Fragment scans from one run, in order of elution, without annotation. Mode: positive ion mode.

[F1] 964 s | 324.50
141.0549 | 30; 169.0500 | 100; 243.1235 | 60; 279.2318 | 87; 280.2384 | 21; 302.3038 | 65; 312.3281 | 28; 314.3428 | 40; 317.1949 | 20; 320.2917 | 58

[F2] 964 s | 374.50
119.0488 | 23; 149.0230 | 32; 351.1891 | 31; 353.2080 | 100; 354.2086 | 33; 355.0714 | 17; 355.1478 | 61; 365.2701 | 18; 367.2480 | 17; 372.3124 | 17

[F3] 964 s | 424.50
119.0499 | 65; 119.0865 | 36; 185.1178 | 38; 267.1241 | 97; 387.1826 | 41; 405.2684 | 37; 409.1681 | 100; 414.3132 | 40; 415.2189 | 57; 417.2158 | 38

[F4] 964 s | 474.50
341.0176 | 100; 429.0882 | 56; 430.0919 | 42; 445.1187 | 88; 446.1200 | 55; 453.1695 | 54; 454.3281 | 54; 465.2662 | 41; 466.3000 | 68; 467.3002 | 43

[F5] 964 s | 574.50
337.2714 | 100; 466.2947 | 67; 551.2646 | 41; 553.2601 | 40; 556.2814 | 52; 559.3109 | 46; 560.2061 | 78; 562.3019 | 42; 564.3509 | 43; 568.3937 | 43

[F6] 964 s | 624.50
221.0851 | 30; 337.2792 | 24; 355.0705 | 77; 610.1849 | 100; 611.1799 | 83; 612.1890 | 42; 613.1855 | 29; 616.1754 | 50; 617.3675 | 37; 618.3735 | 29

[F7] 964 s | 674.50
353.2109 | 30; 429.0941 | 28; 657.3452 | 34; 659.3494 | 31; 660.4568 | 41; 661.3829 | 100; 662.4070 | 43; 663.3959 | 32; 669.3074 | 26; 671.3468 | 43

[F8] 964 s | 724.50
409.1561 | 19; 425.1378 | 34; 701.3519 | 19; 702.3501 | 19; 705.4142 | 100; 706.4183 | 47; 707.4155 | 27; 709.4252 | 34; 711.4133 | 26; 717.2153 | 20

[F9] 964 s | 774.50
751.4371 | 38; 755.3996 | 32; 758.2213 | 34; 759.2202 | 35; 761.2433 | 35; 768.5106 | 27; 769.4399 | 33; 770.4379 | 33; 771.3912 | 32; 772.5312 | 100

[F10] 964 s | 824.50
425.1396 | 61; 807.4094 | 50; 809.3614 | 50; 811.3591 | 49; 814.5405 | 52; 816.5782 | 100; 817.3988 | 41; 817.4942 | 41; 817.5642 | 44; 819.4018 | 41

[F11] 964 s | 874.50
853.4498 | 33; 856.5668 | 40; 859.4197 | 35; 860.3659 | 30; 860.5960 | 100; 861.5319 | 29; 861.5894 | 35; 863.4443 | 53; 866.4469 | 27; 871.4412 | 27

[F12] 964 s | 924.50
806.3136 | 31; 901.5414 | 32; 904.6223 | 100; 905.6353 | 53; 906.5177 | 43; 911.4543 | 42; 914.6250 | 37; 916.3846 | 33; 919.3449 | 40; 922.0588 | 35

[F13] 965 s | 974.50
951.5090 | 67; 952.3762 | 42; 953.5453 | 44; 954.5745 | 86; 959.4690 | 44; 964.9661 | 48; 965.5135 | 62; 969.5815 | 74; 970.5593 | 100; 972.1313 | 50

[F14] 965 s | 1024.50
416.2154 | 56; 702.3619 | 59; 1002.8500 | 58; 1004.1813 | 72; 1004.5191 | 63; 1004.5896 | 63; 1005.5353 | 61; 1013.4315 | 78; 1013.5756 | 100; 1014.5995 | 86

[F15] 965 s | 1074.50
1050.9954 | 53; 1052.5476 | 55; 1056.6431 | 57; 1057.6282 | 100; 1058.6156 | 65; 1059.4658 | 51; 1062.6445 | 61; 1068.5513 | 66; 1070.8179 | 65; 1071.5134 | 45

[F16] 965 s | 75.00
53.0019 | 11; 56.0492 | 7; 59.0485 | 100; 60.0401 | 7; 60.0797 | 5; 61.0377 | 13; 65.0394 | 6; 69.0443 | 19; 70.0630 | 8; 72.0787 | 8

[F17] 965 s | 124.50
58.0663 | 81; 59.0501 | 48; 59.0719 | 21; 65.0397 | 30; 73.0648 | 28; 77.0397 | 22; 79.0542 | 22; 108.0812 | 17; 118.0872 | 100; 121.0303 | 19

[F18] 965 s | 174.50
59.0491 | 33; 73.0662 | 41; 91.0570 | 33; 115.0564 | 31; 135.0468 | 51; 135.1082 | 33; 149.0243 | 80; 157.0917 | 31; 158.1547 | 100; 162.1130 | 39

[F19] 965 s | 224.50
93.0680 | 24; 95.0833 | 23; 129.0699 | 21; 149.0235 | 100; 165.0552 | 27; 195.1312 | 21; 205.1598 | 82; 214.2509 | 28; 217.1127 | 35; 220.1823 | 35

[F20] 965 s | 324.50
141.0547 | 35; 169.0497 | 100; 243.1219 | 59; 277.2154 | 17; 279.2303 | 52; 302.3055 | 83; 303.3078 | 23; 312.3257 | 31; 314.3391 | 41; 320.2944 | 67

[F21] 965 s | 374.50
119.0489 | 21; 149.0229 | 38; 351.1906 | 29; 353.2097 | 100; 354.2180 | 20; 355.0732 | 16; 355.1534 | 64; 355.2073 | 16; 362.3293 | 19; 365.2780 | 21

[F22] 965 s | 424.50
119.0495 | 85; 267.1260 | 89; 343.0718 | 42; 371.2529 | 38; 409.1724 | 100; 409.2843 | 43; 410.1753 | 43; 414.3021 | 46; 415.2545 | 46; 419.2206 | 41

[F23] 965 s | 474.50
341.0151 | 100; 429.0840 | 62; 445.1179 | 92; 446.1222 | 55; 453.1660 | 70; 454.3237 | 84; 461.2250 | 38; 465.2569 | 42; 466.2986 | 48; 467.3125 | 41

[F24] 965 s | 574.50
337.2719 | 100; 466.2970 | 78; 551.2581 | 36; 553.2875 | 42; 555.2869 | 50; 556.2748 | 34; 560.2092 | 74; 561.2916 | 62; 563.3311 | 40; 571.3076 | 38

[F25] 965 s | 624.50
355.0705 | 59; 356.0707 | 34; 610.1877 | 100; 611.1854 | 67; 612.1817 | 40; 613.3311 | 36; 615.3392 | 24; 616.1697 | 66; 617.3608 | 76; 618.3766 | 28

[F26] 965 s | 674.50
343.0803 | 20; 429.0941 | 19; 652.4277 | 16; 653.2937 | 19; 659.2547 | 34; 660.4440 | 30; 661.3857 | 100; 662.3981 | 23; 663.3839 | 25; 671.3514 | 16

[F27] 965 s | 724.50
425.1359 | 37; 701.3691 | 35; 702.3936 | 21; 703.3959 | 22; 704.4773 | 42; 705.4157 | 100; 706.4197 | 32; 709.4085 | 38; 710.4017 | 34; 717.2266 | 21

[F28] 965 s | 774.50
752.4549 | 38; 757.3754 | 37; 758.2128 | 64; 759.2310 | 58; 759.3774 | 39; 761.2229 | 37; 766.4590 | 40; 769.4205 | 48; 770.5043 | 43; 772.5410 | 100

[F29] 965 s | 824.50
425.1404 | 41; 807.4141 | 35; 809.3897 | 33; 812.5445 | 32; 814.4846 | 29; 814.5537 | 32; 816.5737 | 100; 817.4756 | 38; 821.4308 | 30; 822.2402 | 30

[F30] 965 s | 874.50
852.3005 | 31; 852.5518 | 28; 860.5923 | 100; 861.5681 | 39; 863.4051 | 48; 863.5553 | 49; 864.5141 | 32; 865.4320 | 35; 866.4104 | 33; 871.5088 | 32

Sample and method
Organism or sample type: Homo sapiens
Mass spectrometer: TripleTOF 5600+
Clinical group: NASH with hepatocellular carcinoma
Material: serum
Method: SWATH positive mode
Dataset: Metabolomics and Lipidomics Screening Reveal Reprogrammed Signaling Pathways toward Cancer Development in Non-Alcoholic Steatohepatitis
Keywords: NASH, HCC, Cancer, Metabolomics
